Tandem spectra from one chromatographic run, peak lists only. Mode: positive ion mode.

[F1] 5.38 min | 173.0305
150.014/1000 122.019/603 132.004/421 99.003/98

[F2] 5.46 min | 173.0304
150.014/1000 122.019/591 132.004/461 99.003/89 104.009/34

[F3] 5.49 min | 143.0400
79.018/1000 70.013/334 88.023/329 56.965/84 120.024/55

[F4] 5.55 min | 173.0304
150.014/1000 122.019/575 132.004/449 99.003/96

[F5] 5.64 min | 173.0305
150.014/1000 122.019/595 132.004/435 99.003/79

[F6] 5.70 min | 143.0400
79.018/1000 70.013/368 88.023/289 56.965/89 120.024/44

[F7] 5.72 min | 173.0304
150.014/1000 122.019/600 132.004/436 99.003/83

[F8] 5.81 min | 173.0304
150.014/1000 122.019/556 132.004/415 99.003/94 104.009/32

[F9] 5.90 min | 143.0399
79.018/1000 70.013/378 88.023/288 56.965/89 120.024/41

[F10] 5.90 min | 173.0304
150.014/1000 122.019/567 132.004/414 99.003/89

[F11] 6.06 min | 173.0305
150.014/1000 122.019/583 132.004/469 99.003/88

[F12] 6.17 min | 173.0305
150.014/1000 122.019/596 132.004/440 99.003/95 173.031/39

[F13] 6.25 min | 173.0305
150.014/1000 122.019/615 132.004/428 99.003/80

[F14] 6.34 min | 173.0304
150.014/1000 122.019/558 132.004/440 99.003/96 104.009/32

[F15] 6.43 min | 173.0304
150.014/1000 122.019/579 132.004/416 99.003/92 173.031/32

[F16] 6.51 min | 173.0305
150.014/1000 122.019/633 132.004/439 99.003/93 173.031/38

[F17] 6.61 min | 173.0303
150.014/1000 122.019/589 132.004/429 99.003/92 104.009/33 173.031/31

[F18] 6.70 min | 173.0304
150.014/1000 122.019/605 132.004/449 99.003/97 173.030/35

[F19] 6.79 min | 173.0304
150.014/1000 122.019/568 132.004/421 99.003/85 104.009/35 173.030/31

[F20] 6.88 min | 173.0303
150.014/1000 122.019/602 132.004/454 99.003/92 173.030/33

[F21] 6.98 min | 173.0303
150.014/1000 122.019/584 132.004/443 99.003/84 173.030/40 104.009/31

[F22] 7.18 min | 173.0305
150.014/1000 122.019/617 132.004/443 99.003/92 173.030/33

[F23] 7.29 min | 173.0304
150.014/1000 122.019/580 132.004/447 99.003/90 104.009/34 173.030/33

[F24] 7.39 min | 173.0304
150.014/1000 122.019/586 132.004/448 99.003/72 173.030/43 104.009/31

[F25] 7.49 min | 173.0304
150.014/1000 122.019/582 132.004/412 99.003/93 173.030/37

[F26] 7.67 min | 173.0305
150.014/1000 122.019/613 132.004/458 99.003/94 173.031/38

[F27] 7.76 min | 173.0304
150.014/1000 122.019/600 132.004/438 99.003/86 173.030/37

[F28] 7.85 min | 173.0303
150.014/1000 122.019/623 132.004/459 99.003/91 173.031/46 104.009/30

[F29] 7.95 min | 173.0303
150.014/1000 122.019/564 132.004/418 99.003/80 173.030/40 104.009/32

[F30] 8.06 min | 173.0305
150.014/1000 122.019/596 132.004/451 99.003/77 173.030/49

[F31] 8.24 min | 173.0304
150.014/1000 122.019/640 132.004/439 99.003/92 173.030/47

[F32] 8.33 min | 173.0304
150.014/1000 122.019/618 132.004/450 99.003/87 173.030/47

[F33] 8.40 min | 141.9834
118.967/1000 100.957/161 59.931/157 141.983/79 68.925/62 101.025/56 78.886/55 67.915/55

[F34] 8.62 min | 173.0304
150.014/1000 122.019/593 132.004/443 99.003/89 173.030/48

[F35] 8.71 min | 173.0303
150.014/1000 122.019/575 132.004/420 99.003/88 173.030/48

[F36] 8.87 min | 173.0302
150.014/1000 122.019/606 132.004/428 99.003/86 173.030/50 104.009/33

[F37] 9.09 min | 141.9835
118.968/1000 100.957/260 59.931/146 141.984/108 96.081/63 90.050/57

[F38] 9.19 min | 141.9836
118.968/1000 100.957/251 59.931/140 141.983/114 102.980/61 56.933/52 58.947/52

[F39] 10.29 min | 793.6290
250.178/1000 81.019/956 221.176/641 266.174/235 94.026/235 236.162/163 206.152/143 178.121/128 164.105/122 150.090/122 220.167/99 192.136/93 136.073/85 362.306/83 248.162/71 91.888/67 294.169/59 108.042/55 122.058/55 668.755/50 402.726/45 337.340/45

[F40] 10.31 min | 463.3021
463.299/1000 351.179/158 91.890/139 430.800/84 83.101/82 280.921/80 83.085/77 125.937/77 138.164/70

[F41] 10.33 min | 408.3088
81.019/1000 250.178/719 94.026/319 221.175/291 164.105/170 178.121/152 150.089/148 206.152/135 266.173/126 192.136/119 136.074/109 108.042/85 236.162/84 122.058/79 248.162/61 220.167/50 222.113/41 95.034/36 137.081/30

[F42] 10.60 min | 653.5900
117.037/1000 95.016/213 135.048/166 97.101/67 95.086/49 99.026/47 118.032/45 57.070/40 83.086/39 71.086/39 96.995/38 77.006/36 81.070/35 79.021/33

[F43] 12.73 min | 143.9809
79.018/1000 88.023/429 70.013/233 120.965/164 56.965/156 80.016/110 91.028/107 100.033/56 102.954/37

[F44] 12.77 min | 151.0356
87.004/1000 113.964/869 128.019/454 131.974/245 98.014/208 100.024/204 110.020/194 112.967/143 77.999/129 96.009/94 110.009/90 105.003/78 99.014/63 82.014/62 151.036/43 118.035/36

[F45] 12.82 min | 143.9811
79.018/1000 70.013/353 88.023/338 56.965/133 91.028/123 80.016/80 100.033/42

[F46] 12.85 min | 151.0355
87.004/1000 113.964/908 128.019/732 100.024/321 131.974/238 110.020/160 98.014/149 110.009/138 77.999/137 105.003/118 96.010/103 112.967/92 82.014/90 146.030/66 99.014/65 118.035/54 151.036/49

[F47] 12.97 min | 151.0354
87.004/1000 113.964/934 128.019/870 100.024/360 131.974/256 110.009/220 105.004/169 77.999/159 110.020/130 82.014/109 99.014/95 96.009/91 146.030/91 98.014/83 112.967/81 151.036/67 118.035/59 68.983/42 68.943/32

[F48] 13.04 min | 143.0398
79.018/1000 70.013/633 88.023/118 56.965/86 61.008/74

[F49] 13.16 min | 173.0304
150.014/1000 122.019/594 132.004/456 99.003/90 149.941/36 173.030/33

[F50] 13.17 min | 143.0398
79.018/1000 70.013/452 88.023/209 56.965/80 61.008/53 120.024/37

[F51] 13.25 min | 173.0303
150.014/1000 122.019/600 132.004/432 99.003/86 149.941/37 104.009/30

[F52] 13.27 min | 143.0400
79.018/1000 70.013/388 88.023/258 56.965/87 120.024/57 61.008/37

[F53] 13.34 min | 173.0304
150.014/1000 122.019/584 132.004/411 99.003/85 149.941/39

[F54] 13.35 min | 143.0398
79.018/1000 70.013/356 88.023/316 56.965/87 120.024/81

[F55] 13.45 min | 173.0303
150.014/1000 122.019/585 132.004/400 99.003/95 149.941/44

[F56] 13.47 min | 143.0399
79.018/1000 88.023/338 70.013/321 120.024/115 56.965/81

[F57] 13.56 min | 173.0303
150.014/1000 122.019/609 132.004/416 99.003/88 149.941/44 104.009/33 131.930/31

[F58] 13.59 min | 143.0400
79.018/1000 88.023/397 70.013/298 120.024/171 56.965/88 102.013/35

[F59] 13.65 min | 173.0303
150.014/1000 122.019/547 132.004/416 99.003/90 149.941/51 131.930/32

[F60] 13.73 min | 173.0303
150.014/1000 122.019/541 132.004/427 99.003/88 149.941/51 131.930/36

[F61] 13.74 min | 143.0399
79.018/1000 88.023/408 70.013/266 120.024/247 56.965/91 102.013/45 97.008/37

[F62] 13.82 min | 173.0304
150.014/1000 122.019/583 132.004/399 99.003/84 149.941/55

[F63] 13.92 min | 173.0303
150.014/1000 122.019/578 132.004/421 99.003/84 149.941/54 104.009/31

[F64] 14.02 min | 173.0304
150.014/1000 122.019/542 132.004/402 99.003/81 149.941/56 131.930/31 104.009/31

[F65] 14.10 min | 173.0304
150.014/1000 122.019/551 132.004/437 99.003/81 149.941/64 131.930/37

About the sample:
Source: Mus musculus
MS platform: Q Exactive
Study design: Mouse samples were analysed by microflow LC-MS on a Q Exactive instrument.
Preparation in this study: Microflow LC on a Q Exactive.
Sample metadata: method: microflow LC, Q Exactive
Project: 07192021 samples QE data
Repository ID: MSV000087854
